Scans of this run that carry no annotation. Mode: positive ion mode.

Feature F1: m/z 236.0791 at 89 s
162.0431[999]  149.0099[174]  162.5515[171]  162.1059[48].

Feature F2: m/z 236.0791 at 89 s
162.2598[999]  94.4148[893].

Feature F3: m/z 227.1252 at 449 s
41.0379[999]  42.0316[291]  105.2924[138]  79.4440[95]  80.2654[76].

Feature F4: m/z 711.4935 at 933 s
711.4940[999]  59.0600[755].

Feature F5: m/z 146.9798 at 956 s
105.9531[999]  64.9263[163].

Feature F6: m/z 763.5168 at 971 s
101.0707[999]  59.0599[289]  60.0439[111].

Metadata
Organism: Aspergillus section Flavi
Acquired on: Agilent Quadrupole Time-of-Flight LC/MS
Medium: Czapek yeast agar (CYA)
Time: 7 days
Extract: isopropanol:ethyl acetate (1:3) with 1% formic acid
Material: agar culture plugs
Data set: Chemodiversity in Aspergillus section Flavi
